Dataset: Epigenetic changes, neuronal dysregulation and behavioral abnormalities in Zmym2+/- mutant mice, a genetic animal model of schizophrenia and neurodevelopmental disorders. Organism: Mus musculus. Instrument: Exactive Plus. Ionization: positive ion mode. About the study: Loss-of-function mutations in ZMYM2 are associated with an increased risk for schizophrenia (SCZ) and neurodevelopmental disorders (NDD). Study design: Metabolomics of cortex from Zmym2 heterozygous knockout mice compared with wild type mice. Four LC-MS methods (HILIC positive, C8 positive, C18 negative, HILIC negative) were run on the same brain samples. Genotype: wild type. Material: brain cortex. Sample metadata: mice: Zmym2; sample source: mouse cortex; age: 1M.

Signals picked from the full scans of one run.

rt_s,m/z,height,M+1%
300,270.316,1.2e5,26
300,409.332,8.6e4,-
300,401.383,7.8e4,-
300,430.390,4.5e5,30
300,344.316,1.5e5,28
300,366.298,1.4e5,21
301,502.291,8.0e4,-
301,480.309,6.0e5,29
301,299.258,6.4e5,21
301,425.288,6.2e5,28
301,461.359,5.5e5,24
301,434.348,2.8e5,29
301,400.379,2.7e5,-
301,334.295,1.9e5,25
301,348.311,1.3e5,28
302,552.334,5.0e5,31
302,450.322,2.4e5,36
302,433.296,2.4e5,-
302,223.064,1.5e5,-
302,455.277,1.0e5,25
302,372.384,1.0e5,-
302,355.225,3.0e5,-
302,425.267,2.2e5,31
302,702.537,9.0e4,45
303,658.511,1.4e5,36
303,570.458,2.5e5,31
303,330.301,1.6e5,-
303,336.327,1.5e5,28
303,490.338,8.6e4,-
303,614.484,1.6e5,37
303,376.319,1.2e5,-
303,314.278,1.1e5,-
303,443.244,1.3e5,29
303,280.264,1.2e5,-
303,438.289,1.1e5,-
303,311.295,9.3e4,-
304,401.267,7.4e5,26
304,379.285,1.7e5,24
304,469.294,8.5e4,27
304,338.342,1.0e5,-
304,416.338,9.7e4,-
305,267.230,8.0e4,-
305,372.348,1.1e5,-
305,374.363,6.5e5,26
305,510.356,3.7e5,29
306,341.306,3.7e5,-
306,327.290,2.4e5,22
306,349.271,1.7e5,23
306,358.332,1.1e5,22
307,544.338,7.8e5,30
307,438.380,7.3e5,28
307,482.406,6.9e5,27
307,322.272,5.1e5,22
307,526.432,4.2e5,29
307,311.256,3.5e5,18
307,289.274,2.6e5,18
307,572.372,1.6e5,35
307,377.327,1.6e5,-
307,403.128,1.2e5,31
307,309.279,1.1e5,-
307,487.304,1.1e5,-
307,355.070,1.0e5,-
307,388.394,1.0e5,34
307,306.300,9.2e4,-
307,629.315,8.4e4,-
307,234.951,7.7e4,-
307,394.353,5.3e5,23
307,350.327,3.1e5,22
307,333.300,2.1e5,25
307,535.355,7.5e4,-
307,388.343,1.7e5,21
308,383.316,4.3e5,22
308,432.369,2.9e5,28
308,476.395,1.9e5,-
308,377.267,1.5e5,22
308,520.422,8.0e4,48
308,480.309,6.7e5,28
308,530.325,6.2e5,31
308,365.305,2.0e5,25
308,405.298,1.7e5,26
308,320.259,8.1e4,-
308,348.275,1.0e5,-
308,347.295,8.4e4,-
309,491.329,3.3e5,31
309,236.084,8.3e4,-
309,469.346,8.5e4,-
310,354.337,1.4e5,22
310,342.309,8.8e4,-
310,297.083,2.4e5,-
310,494.173,9.8e4,45
310,435.310,9.3e4,-
310,463.131,6.3e5,39
310,480.158,3.7e5,37
310,385.379,1.8e5,27
311,445.121,2.0e5,41
311,223.064,2.0e5,-
311,376.319,9.7e4,-
311,457.293,1.3e5,-
312,427.304,1.7e5,-
312,370.332,8.2e4,-
